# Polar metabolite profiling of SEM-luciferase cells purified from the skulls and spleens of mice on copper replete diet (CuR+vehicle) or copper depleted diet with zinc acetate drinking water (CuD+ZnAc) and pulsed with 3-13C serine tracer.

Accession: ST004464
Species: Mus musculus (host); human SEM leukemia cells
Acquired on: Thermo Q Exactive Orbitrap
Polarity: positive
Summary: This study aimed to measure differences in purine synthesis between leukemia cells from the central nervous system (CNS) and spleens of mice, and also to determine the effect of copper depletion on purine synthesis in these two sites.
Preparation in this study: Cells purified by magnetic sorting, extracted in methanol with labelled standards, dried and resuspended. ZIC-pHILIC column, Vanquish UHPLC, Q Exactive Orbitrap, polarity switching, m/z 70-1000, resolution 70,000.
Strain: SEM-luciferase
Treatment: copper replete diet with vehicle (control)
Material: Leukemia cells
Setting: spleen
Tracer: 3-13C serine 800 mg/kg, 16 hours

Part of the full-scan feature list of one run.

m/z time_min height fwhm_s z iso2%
584.111 8.65 3.6e5 33 - -
252.076 8.65 3.0e5 15 - -
713.040 8.65 3.0e5 9 - -
331.056 8.65 2.9e5 17 - -
80.049 8.65 2.8e5 11 - -
137.045 8.65 2.7e5 19 - -
558.132 8.65 2.6e5 6 - -
283.165 8.65 2.4e5 15 - -
424.340 8.65 2.0e5 24 - -
331.039 8.67 8.8e5 11 - -
348.043 8.67 3.4e5 10 - -
526.397 8.67 3.1e5 25 - -
79.043 8.67 3.0e5 10 - -
107.065 8.67 2.9e5 13 - -
810.475 8.67 2.9e5 8 - -
82.065 8.67 2.2e5 11 - -
323.083 8.67 2.0e5 15 - -
297.123 8.67 1.4e5 13 - -
532.350 8.69 4.9e5 136 - -
438.353 8.69 4.0e5 106 - -
295.102 8.69 3.4e5 9 - -
381.038 8.69 3.1e5 9 - -
281.130 8.69 3.0e5 57 - -
687.120 8.69 2.8e5 7 - -
354.320 8.69 2.8e5 55 - -
148.027 8.69 2.1e5 10 - -
540.065 8.69 2.0e5 13 - -
128.143 8.69 1.8e5 8 - -
530.089 8.70 9.0e5 11 1 -
207.056 8.70 5.6e5 15 - -
107.053 8.70 5.0e5 11 - -
148.073 8.70 4.0e5 13 - -
184.004 8.70 3.6e5 7 - -
514.077 8.70 3.0e5 7 - -
290.259 8.70 2.5e5 7 - -
130.010 8.70 2.5e5 8 - -
363.036 8.70 2.0e5 11 - -
516.119 8.72 3.7e5 17 - -
222.026 8.74 5.6e5 17 - -
538.101 8.74 3.6e5 17 - -
